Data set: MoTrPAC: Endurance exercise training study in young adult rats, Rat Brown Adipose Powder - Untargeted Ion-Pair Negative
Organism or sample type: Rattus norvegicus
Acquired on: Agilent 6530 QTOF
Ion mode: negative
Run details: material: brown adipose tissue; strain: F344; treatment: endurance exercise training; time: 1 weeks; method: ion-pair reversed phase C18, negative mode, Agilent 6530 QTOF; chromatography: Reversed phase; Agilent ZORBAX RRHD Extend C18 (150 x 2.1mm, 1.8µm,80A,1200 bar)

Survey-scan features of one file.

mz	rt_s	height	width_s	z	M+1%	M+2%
59.015	18	2.7e4	8	-	-	-
310.203	18	1.7e4	6	1	22	-
980.016	52	3.8e4	5	1	26	5
567.032	63	5.6e4	5	1	17	-
643.018	63	3.7e4	4	-	-	-
658.993	63	3.6e4	7	-	-	-
725.025	63	2.8e4	8	-	-	-
585.008	63	2.4e4	7	-	-	-
584.012	63	2.0e4	8	-	-	-
667.014	63	1.6e4	4	-	-	-
666.015	63	1.6e4	4	-	-	-
59.018	65	7.9e4	5	-	-	-
1073.924	67	1.8e4	8	-	-	-
1024.942	68	1.7e4	5	-	-	-
239.115	70	8.2e4	4	1	13	-
225.100	70	4.0e4	4	-	-	-
154.063	70	1.7e4	5	-	-	-
220.119	72	1.2e5	3	-	-	-
146.082	72	5.0e4	3	-	-	-
179.056	73	7.4e4	4	1	7	-
104.035	73	3.6e4	3	-	-	-
239.077	73	2.6e4	4	-	-	-
131.046	73	2.5e4	3	-	-	-
410.127	74	1.4e5	3	1	16	13
145.062	74	1.3e5	4	-	-	-
316.116	74	3.3e4	4	-	-	-
667.230	74	2.8e4	3	-	-	-
214.049	74	2.3e4	4	-	-	-
402.164	74	1.9e4	3	-	-	-
242.080	74	1.5e4	4	-	-	-
381.110	75	1.0e5	5	1	14	-
660.156	75	7.3e4	3	1	23	21
785.170	75	5.3e4	3	1	23	-
910.184	75	4.6e4	3	1	30	34
1035.199	75	3.9e4	3	-	-	-
1160.213	75	3.3e4	3	1	40	-
1167.287	75	1.7e4	3	-	-	-
1042.272	75	1.6e4	3	-	-	-
1037.197	75	1.6e4	3	-	-	-
535.141	75	1.5e4	3	-	-	-
499.051	76	2.2e5	5	1	14	20
874.095	76	1.9e5	4	1	27	39
749.080	76	1.8e5	4	1	19	32
624.066	76	1.4e5	4	1	19	27
999.109	76	1.3e5	4	1	30	47
1124.124	76	1.1e5	4	-	-	-
1126.121	76	5.5e4	4	-	-	-
756.151	76	5.2e4	4	-	-	-
1131.194	76	4.8e4	4	-	-	-
881.164	76	4.5e4	5	-	-	-
1006.180	76	4.1e4	4	-	-	-
1133.193	76	2.0e4	4	-	-	-
839.121	76	1.8e4	4	-	-	-
964.135	76	1.6e4	4	-	-	-
1008.177	76	1.5e4	4	-	-	-
589.091	76	1.5e4	4	1	16	-
866.159	76	1.4e4	3	-	-	-
124.008	77	5.7e5	8	1	4	5
249.022	77	2.9e5	6	1	7	10
880.150	77	8.4e4	3	-	-	-
79.958	77	5.1e4	8	-	-	-
374.037	77	2.2e4	5	1	11	18
630.121	78	1.4e5	4	-	-	-
505.107	78	1.2e5	5	-	-	-
755.135	78	8.2e4	4	-	-	-
886.205	78	7.9e4	4	1	42	-
364.092	78	3.8e4	6	1	14	-
632.123	78	2.8e4	3	-	-	-
507.106	78	2.1e4	3	-	-	-
762.204	78	1.9e4	4	-	-	-
636.176	79	1.1e5	4	1	29	-
511.162	79	8.7e4	4	1	19	12
892.261	79	5.1e4	4	1	35	25
380.092	79	4.0e4	4	-	-	-
761.191	79	3.6e4	3	-	-	-
767.246	79	2.4e4	3	-	-	-
779.355	80	1.3e5	4	1	30	11
452.139	80	3.8e4	4	1	20	11
648.286	80	3.5e4	4	1	25	-
386.147	80	2.8e4	4	-	-	-
773.300	80	2.2e4	4	1	36	-
517.217	80	2.1e4	4	1	27	-
367.107	80	1.9e4	4	-	-	-
904.370	80	1.5e4	4	-	-	-
88.042	81	9.1e4	5	1	4	-
130.063	81	8.0e4	5	1	7	-
595.318	81	4.0e4	4	-	-	-
397.118	81	2.8e4	4	-	-	-
589.263	81	2.4e4	4	1	28	-
427.128	81	2.1e4	5	-	-	-
464.248	81	1.4e4	4	-	-	-
353.097	82	3.8e4	4	-	-	-
1045.009	82	3.7e4	4	-	-	-
359.151	82	2.3e4	4	-	-	-
980.017	83	2.5e5	4	1	21	4
228.082	83	5.1e4	4	1	10	-
125.018	83	5.0e4	4	-	-	-
457.170	83	4.7e4	3	-	-	-
982.992	83	1.5e4	5	1	19	-
369.101	84	2.4e4	4	1	18	-
255.111	84	1.9e4	5	-	-	-
173.094	84	1.8e4	4	-	-	-
140.013	85	5.1e4	7	-	-	-
242.080	85	2.8e4	6	-	-	-
78.960	85	1.9e4	18	-	-	-
323.078	85	1.6e4	16	1	11	-
116.073	86	5.7e4	8	1	8	-
299.138	86	1.4e4	9	1	15	-
111.020	104	2.1e4	9	1	7	-
319.077	108	2.7e4	7	1	12	9
388.036	108	1.5e4	10	1	21	9
148.044	109	3.8e4	8	1	10	6
375.135	109	2.0e4	7	1	21	-
230.047	110	2.6e4	9	1	9	5
306.033	110	2.0e4	11	1	12	9
226.084	110	1.9e4	11	1	11	-
141.017	115	2.1e4	24	1	8	-
234.976	119	2.3e4	25	1	11	47
299.006	119	2.1e4	18	-	-	-
217.003	121	4.1e4	21	-	-	-
381.009	122	2.0e4	18	-	-	-
463.012	122	1.4e4	17	-	-	-
180.067	132	7.0e4	9	1	10	-
283.164	132	3.5e4	8	-	-	-
383.124	132	1.9e4	8	1	23	-
333.143	134	2.9e4	8	1	20	-
480.203	134	1.3e4	8	1	30	-
151.026	138	5.7e4	13	1	6	-
441.153	142	1.8e4	13	1	23	-
359.150	143	3.2e4	11	1	18	-
512.226	143	2.4e4	10	1	23	-
377.122	143	1.9e4	10	-	-	-
283.164	144	1.1e5	8	1	15	2
130.087	144	7.5e4	8	1	8	-
436.241	144	5.2e4	8	1	19	4
430.223	144	5.1e4	7	1	24	-
583.299	144	3.0e4	8	1	26	6
289.184	144	2.9e4	8	-	-	-
448.195	144	2.8e4	8	1	30	38
589.319	144	2.8e4	6	1	22	-
601.272	144	2.1e4	7	1	35	42
530.198	144	1.8e4	9	1	26	38
518.245	144	1.7e4	9	1	25	-
442.261	144	1.6e4	7	1	14	-
374.157	145	8.1e4	9	1	19	4
243.062	145	7.9e4	13	1	11	-
365.168	145	2.5e4	10	1	13	-
130.944	145	2.1e4	16	-	-	-
736.376	145	1.5e4	7	1	36	-
212.090	147	2.3e4	23	1	12	-
116.929	148	1.3e5	16	-	-	-
288.076	148	2.3e4	25	-	-	-
117.929	148	1.5e4	16	-	-	-
370.080	149	1.8e4	26	-	-	-
141.017	155	1.6e4	23	-	-	-
381.009	156	1.3e4	16	1	13	-
217.003	157	3.4e4	21	1	9	-
299.006	157	1.5e4	20	1	11	-
234.976	159	1.9e4	32	1	14	46
267.073	221	2.3e4	7	1	13	-
315.081	226	3.7e4	11	1	15	3
245.971	227	2.2e4	8	1	19	7
183.971	227	2.0e4	7	1	17	-
331.047	228	2.1e4	9	-	-	-
146.046	230	4.0e4	13	-	-	-
116.929	234	3.7e4	25	1	11	-
267.073	234	2.0e4	8	1	18	-
234.976	239	1.6e4	29	-	-	-
217.003	243	2.2e4	26	-	-	-
158.939	256	1.5e4	26	-	-	-
132.030	260	1.4e4	7	-	-	-
167.021	267	2.9e4	9	1	8	-
183.016	268	2.0e4	9	1	7	-
980.018	274	5.5e5	4	1	22	4
1037.931	274	1.3e5	4	1	29	10
1051.947	274	3.4e4	4	1	34	-
1079.941	274	3.1e4	4	1	38	-
351.133	282	1.7e4	5	1	16	-
164.072	283	2.5e4	7	1	9	-
116.929	283	2.5e4	65	-	-	-
442.083	283	1.5e4	6	1	37	-
322.061	283	1.4e4	10	1	20	-
547.121	300	7.7e4	9	1	18	4
487.100	300	6.2e4	10	1	19	4
605.036	300	2.1e4	10	1	28	10
428.027	300	1.7e4	11	1	22	-
217.003	305	1.8e4	49	-	-	-
425.081	311	3.4e4	8	1	31	13
445.053	320	1.2e5	9	1	15	-
679.194	321	1.5e4	7	1	34	-
333.059	324	6.2e4	6	1	13	3
273.038	334	2.1e5	5	1	9	2
547.084	334	1.5e5	4	1	16	5
372.963	334	6.2e4	5	-	-	-
569.066	334	2.5e4	5	1	21	8
843.111	334	2.1e4	4	1	25	-
355.041	334	1.9e4	6	1	9	-
445.992	334	1.5e4	6	1	14	-
599.995	334	1.4e4	5	1	27	-
291.989	336	1.9e4	58	-	-	-
